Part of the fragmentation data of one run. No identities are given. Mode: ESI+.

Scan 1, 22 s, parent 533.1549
strong (>30%): 362.0967 272.0639 191.0382 353.0912
medium (5-30%): 200.0443 281.0703 263.0607 182.0335 321.0493 344.0857

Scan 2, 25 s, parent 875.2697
strong (>30%): 362.0968
medium (5-30%): 533.1545 363.0994 533.6557
weak (<5%): 353.0928 364.0926 534.1537 281.0768 272.0640

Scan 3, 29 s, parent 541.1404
strong (>30%): 277.0030 397.0468 379.0308
medium (5-30%): 278.0070 295.0078 337.0146 365.1124 216.9777 289.0038 261.0293

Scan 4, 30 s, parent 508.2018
strong (>30%): 120.0808 166.0861
medium (5-30%): 365.1053 121.0868 167.0901 149.0606
weak (<5%): 131.0490 163.0593 97.0306 261.0300

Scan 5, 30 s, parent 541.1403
strong (>30%): 276.9998 397.0406
medium (5-30%): 234.9912 379.0327 365.1124 319.0092 271.0412 297.0088 307.0076 349.0225

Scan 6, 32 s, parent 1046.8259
strong (>30%): 362.0974 533.1553
medium (5-30%): 533.6572 365.1057 363.0972 343.1203 534.1586 325.1128
weak (<5%): 366.1121 163.0617

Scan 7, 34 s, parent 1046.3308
strong (>30%): 362.0972 533.1543
medium (5-30%): 365.1056 533.6541 363.1031 343.1210 534.1606
weak (<5%): 163.0615 325.1140 360.1538

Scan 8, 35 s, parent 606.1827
strong (>30%): 362.0990 353.0925 435.1242
medium (5-30%): 263.0579 365.1090 191.0407 344.0941 363.0945 264.0732 281.0683

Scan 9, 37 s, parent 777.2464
strong (>30%): 435.1254 362.0979 433.0191 397.0417
medium (5-30%): 434.0141 435.0229 436.1302 281.0764 337.0311 321.0480

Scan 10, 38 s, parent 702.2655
strong (>30%): 362.0959 163.0605
medium (5-30%): 353.0915 325.1111 365.1058 145.0489 272.0637 281.0706 363.0962
weak (<5%): 263.0631

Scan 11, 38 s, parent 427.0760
strong (>30%): 279.0389 261.0292
medium (5-30%): 170.9937 195.0160 201.0071 189.0070 138.0563 237.0319 157.0043 179.0197

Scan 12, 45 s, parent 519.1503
strong (>30%): 365.1052 366.1118
medium (5-30%): 367.1154 261.0280 321.0500 362.1013 200.0428 348.0834 406.9310 175.9680

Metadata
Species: Homo sapiens
MS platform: maXis
This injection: extract: methanol-water (4:1); material: breast milk; method: positive ESI, C18 RP-UPLC, maXis Impact, 10 uL injection; clinical group: healthy
MassIVE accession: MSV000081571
